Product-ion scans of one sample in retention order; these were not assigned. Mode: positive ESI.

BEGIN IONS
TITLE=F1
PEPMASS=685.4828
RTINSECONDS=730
115.071 33
117.087 65
157.119 64
175.131 63
215.140 45
243.154 35
261.229 33
264.175 33
291.216 44
314.205 33
349.258 44
363.250 42
373.196 31
387.233 42
389.249 56
398.269 44
403.247 50
409.766 40
438.281 35
445.233 32
445.276 49
447.293 64
448.292 37
496.320 30
503.316 38
505.338 100
554.367 34
563.379 50
621.414 63
679.464 65
680.453 39
682.511 39
682.565 59
683.450 41
683.535 91
683.718 30
END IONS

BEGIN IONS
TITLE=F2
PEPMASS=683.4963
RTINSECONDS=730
115.072 13
117.087 27
151.103 10
157.097 15
157.115 13
175.133 10
186.120 14
207.135 14
244.162 11
255.236 10
291.224 11
308.266 9
309.237 9
337.099 24
338.105 22
345.233 22
349.253 11
363.248 26
365.135 100
366.139 87
367.140 17
389.249 20
409.253 10
447.289 14
505.340 27
506.340 13
526.844 9
562.363 12
563.372 14
621.419 15
666.656 12
679.458 22
680.457 12
680.551 21
681.491 20
681.562 46
END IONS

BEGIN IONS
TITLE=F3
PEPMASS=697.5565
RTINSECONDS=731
111.112 5
123.119 5
143.085 5
147.114 6
149.130 5
173.126 4
175.149 5
226.947 4
287.193 4
305.243 10
306.246 5
307.249 6
307.272 5
320.269 5
333.235 5
383.220 7
387.250 6
401.223 5
412.253 5
415.288 5
440.309 5
551.444 5
560.497 12
569.260 5
627.447 6
627.507 6
629.500 4
631.447 5
631.472 6
637.548 6
661.789 6
662.612 7
667.780 4
694.542 8
695.577 39
697.558 100
END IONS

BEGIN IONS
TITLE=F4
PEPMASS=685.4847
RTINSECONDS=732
115.069 39
175.129 86
214.134 41
215.146 40
233.170 78
255.152 48
264.184 28
273.181 38
291.213 80
307.256 30
313.198 81
313.268 31
331.206 50
338.100 35
345.233 60
363.250 37
367.275 29
387.233 74
389.251 66
398.272 31
403.249 47
445.227 38
447.292 80
467.312 32
505.333 64
561.360 53
583.376 39
584.403 33
614.457 29
619.404 43
621.418 40
622.414 31
648.517 29
679.458 56
680.465 48
683.519 100
END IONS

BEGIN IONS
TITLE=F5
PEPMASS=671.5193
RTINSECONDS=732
89.052 5
117.090 7
137.092 5
151.108 8
229.202 5
236.132 5
263.125 10
281.132 10
282.146 6
311.283 5
323.192 17
325.210 11
326.204 8
327.233 10
361.195 7
361.234 5
369.228 5
387.248 100
388.249 24
389.262 8
447.293 5
467.819 5
533.331 7
555.432 6
563.378 9
605.443 34
606.454 18
667.443 12
667.786 25
668.118 26
668.462 14
668.513 5
668.788 11
669.502 15
669.555 5
671.519 79
END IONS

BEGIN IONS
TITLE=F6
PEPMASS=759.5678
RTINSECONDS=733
99.075 40
108.081 19
115.071 24
117.087 91
137.102 14
157.119 28
175.131 100
184.071 20
186.120 20
215.143 29
233.171 99
244.162 36
251.181 15
273.201 17
291.215 33
309.222 15
367.262 21
389.250 26
407.302 14
409.266 29
425.310 16
437.278 14
438.285 19
445.233 19
447.292 47
505.335 50
506.336 21
525.354 15
525.856 15
563.371 37
564.378 22
621.414 34
679.454 40
737.501 29
738.505 15
757.556 14
END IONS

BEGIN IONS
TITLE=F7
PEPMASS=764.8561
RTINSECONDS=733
115.071 26
117.087 43
157.117 45
175.129 65
186.125 50
197.112 21
233.174 84
244.161 29
251.180 21
273.184 25
331.205 21
351.723 20
371.242 21
380.246 34
389.249 46
409.267 39
438.285 46
438.796 24
447.291 69
448.291 34
467.314 40
496.328 35
505.330 47
506.337 22
525.349 32
554.369 24
563.375 53
583.390 20
621.418 35
622.421 31
679.460 44
737.500 56
738.505 30
761.583 29
762.637 34
764.856 100
END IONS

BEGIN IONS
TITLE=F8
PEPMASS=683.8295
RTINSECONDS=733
115.070 16
117.090 23
121.099 14
157.118 21
175.129 82
186.121 17
197.117 18
225.144 21
233.172 61
243.157 27
244.165 37
273.182 18
289.198 16
291.217 40
337.105 41
338.106 42
365.132 100
366.140 78
367.134 15
380.241 30
387.234 14
389.260 24
409.270 21
437.280 17
445.272 26
447.294 46
467.303 24
497.334 19
505.322 29
506.339 13
551.861 13
563.375 41
677.453 20
679.454 36
680.544 19
681.559 32
END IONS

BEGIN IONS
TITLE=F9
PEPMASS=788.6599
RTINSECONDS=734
81.070 5
99.039 5
107.083 5
133.073 5
135.098 4
175.132 5
184.071 13
189.162 6
225.129 5
239.147 5
249.113 5
249.138 5
276.150 4
283.258 4
293.203 4
307.261 100
307.346 4
308.262 21
309.274 7
331.232 4
335.180 4
349.196 4
351.206 5
358.218 4
399.292 4
445.231 18
446.244 4
447.231 6
472.759 4
477.320 4
533.422 5
561.450 4
611.576 4
764.182 4
785.606 21
786.596 19
END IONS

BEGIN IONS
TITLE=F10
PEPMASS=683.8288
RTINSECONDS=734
87.039 21
115.071 53
117.085 65
157.120 27
175.127 60
186.124 19
215.144 18
233.173 84
244.163 28
291.217 33
337.103 65
338.107 76
345.239 20
349.254 22
363.253 22
365.137 78
366.136 100
367.139 27
367.264 19
380.240 19
387.234 21
389.246 39
403.238 24
438.285 17
445.271 18
447.289 43
448.290 21
503.315 22
505.326 27
561.355 18
563.385 21
621.417 38
622.428 18
677.440 20
679.459 53
681.556 51
END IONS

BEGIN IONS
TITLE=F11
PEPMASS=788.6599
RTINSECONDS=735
95.079 4
117.092 5
133.080 5
147.076 4
169.099 7
177.095 4
183.205 5
184.070 15
199.125 6
209.145 9
306.246 7
307.260 100
308.261 21
311.294 5
315.290 6
333.279 6
373.239 4
419.235 5
445.226 28
446.222 5
462.183 4
472.353 4
503.404 6
531.402 6
589.420 7
594.467 4
722.578 5
764.204 10
764.540 7
764.853 14
765.252 4
765.530 5
765.690 5
785.599 24
786.609 17
788.662 29
END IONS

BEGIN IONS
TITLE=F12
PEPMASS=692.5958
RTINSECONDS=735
85.071 4
123.112 6
148.112 4
169.122 4
190.120 4
201.158 8
227.167 4
233.173 5
239.234 4
255.229 100
256.236 10
281.003 3
283.262 16
284.271 3
285.219 4
293.170 5
297.282 12
298.277 4
309.276 6
325.219 4
340.323 4
344.238 4
345.244 6
349.270 6
350.218 4
373.239 4
383.218 4
405.261 3
411.253 6
575.441 4
621.421 4
625.499 4
627.497 6
689.534 9
690.548 6
692.599 3
END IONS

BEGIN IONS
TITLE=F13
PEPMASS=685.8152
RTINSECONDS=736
99.077 51
115.069 35
117.085 53
137.101 29
157.117 49
175.128 80
186.119 36
215.142 59
233.172 100
235.161 25
273.177 29
291.211 26
331.208 26
371.234 29
380.740 30
387.238 24
389.244 58
403.242 36
404.250 30
407.286 24
438.285 32
445.270 34
447.290 62
467.305 49
496.325 25
503.328 40
505.336 64
525.850 25
563.374 88
621.410 66
622.410 32
679.461 82
680.463 38
681.476 29
682.517 28
683.538 43
END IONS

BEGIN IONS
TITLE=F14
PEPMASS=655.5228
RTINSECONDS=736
99.043 4
99.074 8
117.087 7
143.083 5
173.132 5
187.145 7
213.108 5
283.256 8
287.228 4
295.305 5
300.255 4
305.246 8
306.242 4
309.275 27
310.282 6
329.202 5
337.103 51
338.105 44
339.110 13
339.292 4
340.154 5
343.221 17
344.219 6
345.236 27
347.214 5
361.259 5
369.238 35
370.244 4
370.267 4
371.245 6
373.229 4
447.277 6
652.510 5
652.553 7
653.526 49
655.524 100
END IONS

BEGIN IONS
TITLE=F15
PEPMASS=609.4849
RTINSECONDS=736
105.064 12
109.097 7
123.112 9
133.097 21
134.102 7
153.089 9
158.958 8
161.138 8
167.051 8
194.157 6
222.078 8
239.095 9
239.137 12
240.090 15
267.152 9
268.973 12
299.060 20
300.055 10
301.214 9
303.020 8
305.244 12
307.263 7
323.192 10
324.190 9
325.197 7
327.223 25
328.220 12
329.236 9
337.102 11
355.067 100
356.091 16
359.035 8
551.450 7
606.515 9
607.466 44
609.476 33
END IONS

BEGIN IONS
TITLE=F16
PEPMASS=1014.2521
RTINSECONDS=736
115.079 24
117.088 49
118.092 27
159.135 38
175.130 100
215.155 28
226.951 22
233.169 70
235.181 19
244.165 48
251.191 19
255.156 28
264.188 22
273.186 41
291.216 52
302.201 53
309.229 19
331.227 42
367.268 24
418.287 28
444.821 40
505.348 27
532.404 27
545.359 21
557.399 22
621.428 20
673.431 20
732.523 20
737.498 48
738.506 24
795.548 39
853.580 45
1008.205 20
1011.729 26
1011.794 24
1014.253 92
END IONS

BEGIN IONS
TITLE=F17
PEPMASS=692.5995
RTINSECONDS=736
156.104 3
167.097 6
175.097 5
188.103 4
189.158 3
207.193 4
215.068 4
255.228 100
256.232 13
263.121 4
267.198 4
277.167 4
279.190 3
283.258 19
297.274 11
298.280 6
299.254 3
309.280 6
317.200 3
371.249 4
403.240 6
409.292 5
411.271 4
466.297 3
495.821 4
513.454 3
554.859 4
579.404 4
621.418 7
623.552 4
627.514 5
631.462 6
644.822 3
689.549 10
690.540 7
692.600 5
END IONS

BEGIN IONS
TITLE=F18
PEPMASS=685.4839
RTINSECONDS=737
87.040 26
115.071 39
117.087 59
157.120 53
175.128 97
186.119 39
215.145 40
233.172 96
273.182 41
291.215 49
313.194 23
349.256 22
371.236 27
389.248 51
403.249 30
409.264 23
409.769 22
438.285 27
445.276 30
447.293 100
448.294 33
467.307 69
467.807 32
487.325 25
496.332 23
503.330 24
505.329 51
506.336 48
525.353 29
563.377 84
564.371 31
621.419 45
622.418 49
679.470 60
680.469 42
683.535 30
END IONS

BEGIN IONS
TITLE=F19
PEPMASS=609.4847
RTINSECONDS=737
81.065 5
159.114 5
227.172 8
239.140 22
268.973 7
269.131 5
281.048 8
299.062 8
299.152 7
300.050 5
301.208 10
303.228 5
305.243 22
306.250 9
309.273 9
323.190 5
327.224 33
328.231 16
329.243 25
330.242 9
337.104 6
355.069 19
356.067 17
357.066 14
358.076 5
359.029 7
373.082 5
381.242 6
400.328 5
418.993 9
551.440 14
552.452 7
577.119 5
607.468 100
607.694 5
609.486 71
END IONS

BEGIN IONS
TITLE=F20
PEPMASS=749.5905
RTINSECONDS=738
88.093 7
90.974 8
107.007 7
111.109 15
115.070 8
117.089 7
125.094 10
137.103 7
137.128 7
149.092 11
157.120 6
175.127 8
184.069 10
201.160 12
214.909 7
215.141 6
238.182 7
243.157 6
264.186 8
307.258 11
323.200 9
335.221 7
349.258 7
357.277 21
452.337 7
467.358 6
483.348 6
492.361 6
496.311 6
497.368 8
503.831 7
745.562 9
746.542 11
746.648 8
747.585 22
749.594 100
END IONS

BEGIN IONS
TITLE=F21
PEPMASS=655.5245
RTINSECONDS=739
93.068 5
105.061 7
133.082 9
149.091 7
158.115 6
195.112 7
233.110 6
233.177 5
247.244 5
284.260 6
301.186 7
305.245 12
306.248 5
307.259 8
309.278 51
317.170 7
337.103 55
338.108 66
339.109 19
343.225 10
345.171 5
345.199 5
345.232 9
346.244 7
365.135 6
369.240 83
370.242 16
371.266 10
372.275 6
373.234 10
375.240 7
567.487 5
652.492 5
652.550 9
653.528 94
655.525 100
END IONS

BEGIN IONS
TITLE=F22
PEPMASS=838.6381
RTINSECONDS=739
117.088 19
125.092 7
133.080 8
157.120 13
158.107 7
201.169 7
287.243 8
307.262 11
308.258 11
310.266 7
311.291 30
312.239 8
312.292 9
333.288 8
349.268 7
365.131 25
366.136 13
409.265 11
433.995 10
438.283 9
467.314 8
525.333 7
525.850 8
554.356 13
563.379 9
583.395 9
631.457 8
632.463 9
679.464 8
737.491 9
835.599 8
835.715 9
836.608 10
836.663 9
836.729 13
838.646 100
END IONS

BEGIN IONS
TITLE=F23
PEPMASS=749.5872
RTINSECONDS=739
88.042 6
99.039 5
105.064 8
111.077 5
113.102 5
115.069 5
117.087 6
119.084 9
133.080 7
135.090 7
143.104 6
175.139 6
184.067 10
190.966 5
204.153 6
235.129 7
255.228 5
295.259 5
307.164 5
307.264 12
311.202 5
357.272 9
440.286 6
445.230 9
446.229 9
465.329 8
467.281 9
581.428 5
613.445 5
613.475 6
681.557 6
701.388 6
745.545 11
746.561 11
747.574 32
749.583 100
END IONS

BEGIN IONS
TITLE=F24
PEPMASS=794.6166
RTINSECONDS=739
87.042 10
127.105 12
147.114 11
151.113 14
157.095 11
166.091 10
175.132 14
177.108 13
184.073 18
249.139 12
255.228 10
283.269 17
295.196 9
309.270 13
312.296 11
342.688 11
353.247 11
357.271 11
364.276 9
375.237 9
411.374 9
511.273 18
513.385 12
560.344 10
593.442 10
641.510 10
657.487 20
658.474 10
658.503 10
708.588 10
723.997 10
735.525 12
791.598 16
792.615 23
793.019 10
794.615 100
END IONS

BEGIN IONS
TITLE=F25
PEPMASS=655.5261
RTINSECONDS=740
143.087 4
163.173 4
173.129 4
175.130 5
209.111 4
227.131 4
265.248 6
273.184 4
283.261 8
305.251 13
307.260 5
309.276 30
310.285 6
314.297 4
327.229 5
329.217 12
337.102 55
338.105 67
339.102 10
343.227 18
345.234 24
346.238 4
368.219 5
369.240 33
370.245 11
371.221 5
371.248 7
372.258 4
373.234 13
375.225 19
586.520 9
587.447 7
588.540 5
652.481 5
653.531 100
655.524 63
END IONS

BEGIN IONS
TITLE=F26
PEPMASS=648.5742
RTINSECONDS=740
255.231 12
256.232 5
265.257 2
283.260 4
305.243 3
309.279 3
337.103 100
338.103 16
END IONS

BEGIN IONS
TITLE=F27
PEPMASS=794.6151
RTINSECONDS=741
119.078 6
123.037 7
131.080 6
144.071 6
158.968 7
167.101 6
172.096 12
175.146 6
177.163 7
221.122 6
227.181 7
235.165 9
243.170 6
253.258 6
279.187 6
294.141 7
307.256 8
308.200 7
311.292 19
349.196 8
357.278 9
363.756 11
511.386 8
514.353 6
557.414 8
559.471 6
560.493 9
655.918 6
657.480 14
735.525 12
791.509 6
791.596 10
791.673 9
791.989 6
792.569 9
794.616 100
END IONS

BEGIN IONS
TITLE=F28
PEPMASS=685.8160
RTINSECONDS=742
115.071 43
117.087 100
157.099 32
157.120 48
175.129 97
186.123 74
197.113 38
215.142 51
233.172 80
244.163 44
251.186 25
273.183 59
291.212 54
302.204 52
313.200 24
331.212 23
351.223 18
371.237 21
389.249 90
409.264 50
409.772 28
438.285 58
438.786 32
447.293 86
467.309 34
487.323 25
496.322 22
505.332 99
506.338 22
525.349 47
563.375 96
564.381 23
621.417 86
679.461 90
680.457 29
683.526 25
END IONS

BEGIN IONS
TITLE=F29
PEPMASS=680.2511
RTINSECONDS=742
117.087 6
157.117 4
175.129 5
233.174 5
331.211 3
337.102 46
338.105 7
365.134 100
366.139 20
367.140 3
367.224 2
389.251 5
447.289 5
505.327 4
506.336 2
563.371 5
564.372 3
621.407 4
622.435 2
677.573 2
END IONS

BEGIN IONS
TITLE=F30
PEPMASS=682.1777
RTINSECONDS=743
115.071 7
117.086 17
137.100 4
157.117 10
159.134 5
175.129 30
185.112 4
186.120 5
215.139 4
215.161 4
233.170 21
273.183 6
291.214 8
337.103 46
338.105 13
365.133 100
366.138 29
367.143 5
389.251 15
409.265 5
438.283 6
445.274 4
447.288 16
467.306 7
483.350 5
503.313 4
505.333 19
506.335 5
563.379 17
564.373 6
621.416 13
622.422 4
679.461 16
679.536 6
680.459 7
680.545 7
END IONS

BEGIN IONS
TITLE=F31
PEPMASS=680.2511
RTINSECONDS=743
87.039 2
115.071 4
117.087 5
157.118 2
175.129 7
233.173 5
331.214 3
337.103 35
338.108 10
351.212 2
365.133 100
366.137 21
367.136 3
389.252 7
395.249 2
447.290 6
505.331 9
563.371 8
621.412 5
END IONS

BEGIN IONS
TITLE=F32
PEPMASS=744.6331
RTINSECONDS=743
95.045 4
99.039 3
121.097 3
133.095 6
141.088 4
161.074 3
161.131 4
167.107 3
184.071 11
193.229 3
204.064 3
226.955 3
230.191 4
261.112 3
271.269 4
283.170 6
291.257 3
307.261 100
308.262 31
311.286 3
323.194 11
324.195 8
327.226 5
333.204 3
336.222 4
365.132 4
445.233 3
447.353 3
463.319 3
513.389 5
566.599 3
607.458 4
687.476 4
741.587 33
742.585 25
744.631 7
END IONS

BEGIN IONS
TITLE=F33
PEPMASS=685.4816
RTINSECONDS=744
99.076 33
115.072 27
117.088 100
157.116 44
175.129 85
186.122 77
197.112 22
215.141 54
233.172 86
244.163 45
273.185 37
291.216 37
302.207 26
331.209 21
380.245 25
389.250 57
390.253 19
409.265 37
409.765 23
438.285 38
438.783 27
447.292 88
448.297 29
467.311 23
467.809 23
496.330 26
496.827 20
505.333 78
506.334 17
563.374 75
564.377 22
621.416 71
622.422 28
679.464 74
680.461 36
683.535 25
END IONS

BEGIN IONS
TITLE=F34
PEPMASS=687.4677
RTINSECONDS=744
117.087 28
157.118 19
175.128 24
176.134 13
186.118 20
215.143 34
233.171 27
244.165 15
273.180 16
291.215 20
331.206 17
380.243 17
389.251 31
409.266 25
409.767 12
438.286 24
438.791 15
447.292 41
448.292 12
467.304 19
487.318 16
496.326 24
496.827 13
505.333 49
506.334 20
525.850 11
554.368 11
563.376 33
564.376 13
619.405 11
621.418 39
622.418 13
679.460 58
680.454 13
685.540 50
687.469 100
END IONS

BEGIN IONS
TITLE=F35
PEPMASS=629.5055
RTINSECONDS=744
131.107 5
133.102 4
142.954 5
185.882 4
189.164 5
200.071 4
259.164 4
262.232 6
281.243 7
283.259 24
284.268 8
305.171 6
309.275 13
310.284 5
316.179 5
317.209 29
319.189 12
319.226 41
321.233 12
325.193 4
343.224 13
345.238 25
347.251 12
349.208 8
350.218 6
351.221 8
355.275 4
411.315 4
411.358 75
412.365 16
560.500 100
561.507 27
562.510 5
626.483 6
627.491 19
629.511 69
END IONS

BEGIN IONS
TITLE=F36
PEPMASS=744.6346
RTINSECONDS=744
107.047 9
123.107 5
133.084 5
149.133 6
165.160 4
177.108 10
184.068 14
215.176 5
276.152 5
279.238 5
305.213 5
307.261 100
308.263 35
309.258 6
315.744 6
321.287 5
323.191 10
327.224 8
333.198 5
337.102 10
361.235 5
389.177 6
397.375 6
398.394 4
413.328 5
456.316 6
464.382 5
505.437 5
605.458 5
607.464 5
623.420 4
655.529 5
741.580 45
742.591 27
742.681 5
744.634 21
END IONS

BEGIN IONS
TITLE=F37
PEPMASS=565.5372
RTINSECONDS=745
97.097 2
184.166 2
252.265 12
264.266 100
265.269 25
266.270 2
282.278 14
283.279 5
END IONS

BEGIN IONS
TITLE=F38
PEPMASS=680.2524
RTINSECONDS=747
115.071 3
117.087 10
157.097 2
157.115 2
175.130 6
215.163 2
233.170 10
291.216 2
313.201 2
331.207 2
337.103 43
338.105 5
365.134 100
366.137 21
367.137 2
367.267 3
389.251 11
395.256 4
447.290 10
505.336 10
506.338 2
563.377 10
564.377 2
621.417 7
END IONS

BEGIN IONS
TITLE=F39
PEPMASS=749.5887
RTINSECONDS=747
109.096 3
115.074 3
135.111 4
137.125 3
149.124 3
151.115 3
167.104 4
175.131 6
177.106 5
183.200 3
184.070 12
188.097 4
195.101 4
200.145 3
213.122 3
269.244 10
279.152 4
308.263 6
309.265 3
311.304 4
323.197 6
357.271 5
398.363 3
403.250 4
425.307 3
436.384 3
438.270 3
451.304 3
469.302 3
561.354 4
685.521 5
745.647 6
746.562 7
747.586 11
747.637 3
749.588 100
END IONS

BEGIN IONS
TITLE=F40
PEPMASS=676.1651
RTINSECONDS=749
115.070 5
117.084 5
157.120 3
175.129 8
186.118 2
203.173 2
226.942 3
233.173 6
281.247 5
291.217 3
309.275 3
337.102 43
338.104 4
365.133 100
366.139 15
371.233 2
389.246 5
447.291 7
505.335 4
561.362 2
607.464 5
621.403 2
672.537 2
673.494 4
673.548 5
674.514 6
674.584 3
END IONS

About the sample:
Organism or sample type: Homo sapiens
Acquired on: maXis
Study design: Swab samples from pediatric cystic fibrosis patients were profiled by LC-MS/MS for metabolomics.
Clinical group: pediatric cystic fibrosis
Method: maXis LC-MS/MS
Dataset: Pediatric CF samples
Tags: Cystic fibrosis, pediatric
Accession: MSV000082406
